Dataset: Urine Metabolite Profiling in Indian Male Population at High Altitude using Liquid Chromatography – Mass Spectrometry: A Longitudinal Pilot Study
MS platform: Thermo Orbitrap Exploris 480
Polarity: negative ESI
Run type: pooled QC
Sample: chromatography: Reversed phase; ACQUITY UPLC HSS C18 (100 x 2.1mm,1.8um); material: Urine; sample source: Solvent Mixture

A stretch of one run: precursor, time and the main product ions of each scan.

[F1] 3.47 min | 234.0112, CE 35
153.055 100
153.019 50
151.059 47
79.957 15
154.058 9
96.960 5
138.032 5
203.001 5
150.056 5
105.001 5
154.022 4
234.014 3
152.061 3
109.029 3

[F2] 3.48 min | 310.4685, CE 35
230.012 100
150.056 75
231.015 8
151.059 7
79.957 2

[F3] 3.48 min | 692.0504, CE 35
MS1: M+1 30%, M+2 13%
230.012 100
231.015 7
150.056 7

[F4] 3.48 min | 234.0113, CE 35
153.055 100
153.019 49
151.059 43
79.957 13
154.059 9
105.001 7
203.001 6
96.960 6
150.056 5
234.014 4
138.032 4
154.022 4
109.029 2
152.061 2

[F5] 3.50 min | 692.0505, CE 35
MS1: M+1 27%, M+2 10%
230.012 100
226.395 7
231.015 7
150.056 6

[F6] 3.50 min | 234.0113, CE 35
153.055 100
153.019 57
151.059 45
79.957 13
105.001 9
154.059 9
96.960 6
150.056 5
203.001 4
138.032 4
234.014 3
154.022 3
109.029 3
128.035 3

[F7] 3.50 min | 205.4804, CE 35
125.024 100
79.957 10
123.008 8
126.027 6

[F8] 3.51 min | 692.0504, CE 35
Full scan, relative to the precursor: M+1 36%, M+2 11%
230.012 100
231.015 8
150.056 6

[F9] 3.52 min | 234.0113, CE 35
153.055 100
153.019 64
151.059 50
79.957 15
105.001 12
154.059 8
154.022 7
150.056 7
96.960 6
203.001 5
109.029 5
234.015 4
152.061 3
138.032 3

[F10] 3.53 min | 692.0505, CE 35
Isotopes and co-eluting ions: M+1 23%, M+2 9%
230.012 100
231.015 7
150.055 7

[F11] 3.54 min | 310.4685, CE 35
230.012 100
150.056 71
231.015 7
151.059 5
160.842 3
79.957 3

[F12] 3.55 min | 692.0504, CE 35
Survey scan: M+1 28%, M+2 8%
230.012 100
150.055 6
231.015 6

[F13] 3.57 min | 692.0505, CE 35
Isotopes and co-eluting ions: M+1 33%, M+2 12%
230.012 100
231.015 7
150.055 7
226.397 5
226.381 4

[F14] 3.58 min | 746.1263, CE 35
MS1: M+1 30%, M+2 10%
230.012 100
231.015 7
150.055 7

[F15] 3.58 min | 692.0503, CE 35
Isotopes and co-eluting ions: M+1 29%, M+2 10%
230.012 100
231.016 7
150.055 7

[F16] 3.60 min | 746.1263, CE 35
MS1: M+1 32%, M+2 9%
230.012 100
150.055 7
231.015 7

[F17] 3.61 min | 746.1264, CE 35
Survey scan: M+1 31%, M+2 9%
230.012 100
231.015 7
150.055 6

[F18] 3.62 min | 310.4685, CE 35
230.012 100
150.056 82
231.016 10
151.059 5
79.957 4
160.842 3

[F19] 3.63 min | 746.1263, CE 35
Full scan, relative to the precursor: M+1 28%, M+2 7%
230.012 100
231.015 8
150.055 6

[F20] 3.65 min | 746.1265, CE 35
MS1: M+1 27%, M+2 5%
230.012 100
231.015 8
150.055 7

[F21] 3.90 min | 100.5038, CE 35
72.993 100
56.014 43
50.080 18
68.987 17

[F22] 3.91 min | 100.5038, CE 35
56.014 100
93.053 41
63.958 41
80.077 40

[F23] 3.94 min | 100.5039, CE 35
72.993 100
56.014 97

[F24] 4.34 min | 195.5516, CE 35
180.028 100
181.032 6
138.031 4
110.036 4
137.022 2

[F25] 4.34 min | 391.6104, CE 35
195.052 100
196.056 6
113.024 4
180.028 3
172.991 3

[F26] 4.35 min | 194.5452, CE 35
180.028 100
150.055 12
146.888 3
159.201 2
138.030 2
52.014 2
150.835 2
63.073 2

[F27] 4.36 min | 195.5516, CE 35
180.028 100
160.842 15
181.031 5
138.031 4
137.023 3
110.036 2

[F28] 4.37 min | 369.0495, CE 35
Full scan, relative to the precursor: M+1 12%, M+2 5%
172.991 100
93.034 12
173.994 6

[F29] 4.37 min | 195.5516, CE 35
180.028 100
160.841 83
151.076 7
181.031 6
151.059 6
74.025 2
123.970 2

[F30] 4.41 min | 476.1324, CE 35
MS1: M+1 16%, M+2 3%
172.991 100
93.034 9
173.994 5

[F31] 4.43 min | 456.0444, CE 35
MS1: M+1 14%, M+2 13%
172.991 100
93.034 14
173.994 5
79.957 2

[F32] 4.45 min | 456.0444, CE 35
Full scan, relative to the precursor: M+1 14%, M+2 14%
172.991 100
93.034 14
173.994 6
79.957 2

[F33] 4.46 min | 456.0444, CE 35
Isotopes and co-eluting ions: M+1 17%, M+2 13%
172.991 100
93.034 14
173.994 5
79.957 2

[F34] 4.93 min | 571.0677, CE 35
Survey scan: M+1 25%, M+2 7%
258.991 100
179.034 69
259.994 8
180.038 6
182.027 2

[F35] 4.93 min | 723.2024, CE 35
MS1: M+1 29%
182.027 100
183.031 7
118.050 4
100.004 3
144.030 3

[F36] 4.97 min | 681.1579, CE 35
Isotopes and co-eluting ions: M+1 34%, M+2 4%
182.027 100
183.031 5
113.024 4
193.050 4
203.001 4
186.055 3

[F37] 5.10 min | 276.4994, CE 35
196.043 100
197.046 12
181.020 10
79.957 2

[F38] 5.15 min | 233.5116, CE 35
79.957 100
153.055 87
217.988 62
138.032 48
153.019 25
214.965 20
151.040 14
154.059 7
218.991 5
75.008 4
157.086 3
139.035 3
215.968 3
159.066 2

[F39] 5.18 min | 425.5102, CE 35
212.002 100
80.965 17
213.005 9
79.957 9
132.045 4
162.839 2

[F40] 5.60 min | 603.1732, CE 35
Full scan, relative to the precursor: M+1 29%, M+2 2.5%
203.001 100
123.045 13
204.005 6
79.957 3

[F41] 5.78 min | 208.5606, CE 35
164.071 100
107.050 16
149.048 16
165.074 9
148.040 6
93.034 4
162.055 3
120.021 2

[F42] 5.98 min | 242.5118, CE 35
162.055 100
79.957 64
147.032 16
80.965 15
163.076 8
163.059 8
163.039 5
226.989 4
163.112 4
225.112 3
181.123 3

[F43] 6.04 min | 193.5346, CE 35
150.056 100
93.034 34
59.014 4
72.993 2
113.024 2
100.004 2

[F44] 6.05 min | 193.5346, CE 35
150.056 100
93.034 32

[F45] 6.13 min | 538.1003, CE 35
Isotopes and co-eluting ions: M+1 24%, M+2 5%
187.006 100
107.050 10
188.010 6
79.957 3

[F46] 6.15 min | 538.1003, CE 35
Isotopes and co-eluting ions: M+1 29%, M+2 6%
187.006 100
107.050 8
188.010 6
79.957 4

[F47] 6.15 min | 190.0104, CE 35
107.050 100
81.953 34
82.961 8
108.053 8
81.961 4
109.057 3
79.957 2
109.053 2

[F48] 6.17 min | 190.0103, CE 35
107.050 100
81.953 33
82.961 10
108.053 8
81.961 6
79.957 3
109.057 3

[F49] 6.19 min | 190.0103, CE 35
107.050 100
81.953 32
82.961 8
108.053 7
79.957 3
109.057 2

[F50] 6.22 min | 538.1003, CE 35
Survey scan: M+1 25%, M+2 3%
187.006 100
107.050 11
188.010 7
79.957 5

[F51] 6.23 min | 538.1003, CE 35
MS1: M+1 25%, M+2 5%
187.006 100
107.050 12
188.010 6
79.957 4
80.965 2

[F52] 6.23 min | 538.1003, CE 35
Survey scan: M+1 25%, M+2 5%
187.006 100
188.010 40
189.002 21
107.050 12
79.957 6
108.053 4
189.011 3

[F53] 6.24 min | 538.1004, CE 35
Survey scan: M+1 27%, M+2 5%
187.006 100
107.050 13
188.010 7
79.957 4

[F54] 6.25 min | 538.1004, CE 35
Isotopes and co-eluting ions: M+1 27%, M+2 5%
187.006 100
188.010 41
189.002 19
107.050 14
79.957 6
108.053 5
189.011 4
80.965 2

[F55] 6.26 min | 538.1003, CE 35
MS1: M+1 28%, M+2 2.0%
187.006 100
107.050 10
188.010 6
79.957 4

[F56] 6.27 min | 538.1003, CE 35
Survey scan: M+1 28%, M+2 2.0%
187.006 100
188.010 42
189.002 19
107.050 15
79.957 6
108.053 3
145.062 3
189.011 3
80.965 2

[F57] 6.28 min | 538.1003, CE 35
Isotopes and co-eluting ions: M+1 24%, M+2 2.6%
187.006 100
107.050 12
188.010 6
79.957 4
145.061 2

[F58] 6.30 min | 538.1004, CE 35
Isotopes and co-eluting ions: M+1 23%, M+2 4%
187.006 100
107.050 11
188.010 7
79.957 4
145.061 4
80.965 2

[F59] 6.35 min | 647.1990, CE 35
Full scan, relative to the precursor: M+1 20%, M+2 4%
187.006 100
107.050 7
188.010 5
79.957 3

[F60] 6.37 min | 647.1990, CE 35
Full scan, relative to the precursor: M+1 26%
187.006 100
107.050 9
188.010 7
79.957 4
113.024 3

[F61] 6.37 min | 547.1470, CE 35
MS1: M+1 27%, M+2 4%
187.006 100
427.196 15
107.050 10
188.010 7
120.012 6
113.024 4
79.957 4

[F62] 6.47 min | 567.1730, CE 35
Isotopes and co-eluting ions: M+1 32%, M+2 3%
187.006 100
107.050 9
188.010 7
113.024 5
79.957 3
393.102 3
243.032 2

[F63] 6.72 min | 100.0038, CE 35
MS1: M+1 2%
100.004 100
41.998 96
41.479 57
71.153 53
65.824 47
78.115 46
98.356 44
60.460 43
61.077 43
48.837 43
55.536 42

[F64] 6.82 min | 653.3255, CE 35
385.167 100
386.170 18
96.960 9
113.024 5
269.149 3
355.158 3
209.082 2

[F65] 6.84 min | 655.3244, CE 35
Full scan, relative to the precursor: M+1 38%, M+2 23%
385.167 100
386.170 18
96.960 9
355.157 8
113.024 4

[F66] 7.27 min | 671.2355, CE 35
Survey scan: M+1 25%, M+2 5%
243.032 100
163.076 24
79.957 14
113.024 12
244.036 10
329.159 9
96.960 8
165.091 8
85.029 5
148.052 4
75.008 2

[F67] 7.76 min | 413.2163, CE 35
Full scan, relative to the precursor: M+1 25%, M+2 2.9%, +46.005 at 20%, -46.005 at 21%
113.024 100
75.008 94
85.029 71
413.221 54
71.014 36
59.014 25
87.008 18
99.008 12
237.149 11
72.993 10
112.016 9
95.014 9
89.024 7
116.011 7

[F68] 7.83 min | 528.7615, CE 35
448.305 100
449.309 28
96.960 8
74.024 5

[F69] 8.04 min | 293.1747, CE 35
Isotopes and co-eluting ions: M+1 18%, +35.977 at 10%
221.154 100
236.105 91
220.146 43
222.157 13
237.108 9
71.014 7
293.178 3

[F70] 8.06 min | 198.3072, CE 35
162.838 100
160.841 40
74.024 6
155.107 5
163.839 3
137.097 3

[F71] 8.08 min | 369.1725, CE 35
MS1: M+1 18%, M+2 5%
369.173 100
96.960 8

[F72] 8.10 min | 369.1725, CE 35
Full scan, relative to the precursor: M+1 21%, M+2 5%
369.173 100
96.960 7

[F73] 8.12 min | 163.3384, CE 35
120.045 100
119.050 82
136.040 54
59.014 37
118.992 36
92.050 31

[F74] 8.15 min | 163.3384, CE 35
120.045 100
119.050 64
59.014 59
136.040 46

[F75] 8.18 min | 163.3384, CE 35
120.045 100
119.050 61
59.014 59
136.040 51
118.992 32

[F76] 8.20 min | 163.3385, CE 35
120.045 100
119.050 62
59.014 45
136.040 36

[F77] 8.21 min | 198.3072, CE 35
162.839 100
160.842 39
74.024 6
155.107 5
137.097 2

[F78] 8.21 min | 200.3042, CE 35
162.839 100
164.836 94
158.118 9
87.045 5
139.112 4
113.060 3
155.107 2
163.839 2
165.836 2
57.034 2

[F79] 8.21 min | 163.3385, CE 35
120.045 100
119.050 85
136.040 65

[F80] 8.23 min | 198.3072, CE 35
162.839 100
160.842 35
74.024 5
155.108 4
137.097 2
163.839 2

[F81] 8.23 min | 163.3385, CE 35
120.045 100
119.050 75
127.870 40

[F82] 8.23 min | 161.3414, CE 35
57.034 100
99.045 80
59.014 65
101.024 40
125.873 40
73.029 37
85.029 31
159.095 25

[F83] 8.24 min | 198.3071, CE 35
162.838 100
160.842 39
74.024 5
155.107 5
163.839 2

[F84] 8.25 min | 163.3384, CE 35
119.050 100
120.045 86
125.873 45

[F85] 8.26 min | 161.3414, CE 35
57.034 100
99.045 95
59.014 78
125.873 54
101.024 52
85.029 38
74.024 34
90.072 31

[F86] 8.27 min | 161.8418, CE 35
119.050 100
120.045 98
136.040 86
127.870 63
44.998 53
154.856 44

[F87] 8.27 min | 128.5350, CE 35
85.029 100
84.045 20
101.024 20
55.019 7

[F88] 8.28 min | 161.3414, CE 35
99.045 100
59.014 95
101.024 66
57.034 66
125.873 62
73.029 36
84.867 35

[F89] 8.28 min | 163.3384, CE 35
119.050 100
120.045 95
125.873 58

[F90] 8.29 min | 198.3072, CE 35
162.839 100
160.841 35
74.025 6
155.107 4
163.839 3
137.097 2

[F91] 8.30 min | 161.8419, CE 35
120.045 100
119.050 57
44.998 45
143.843 36
124.942 33
101.016 32
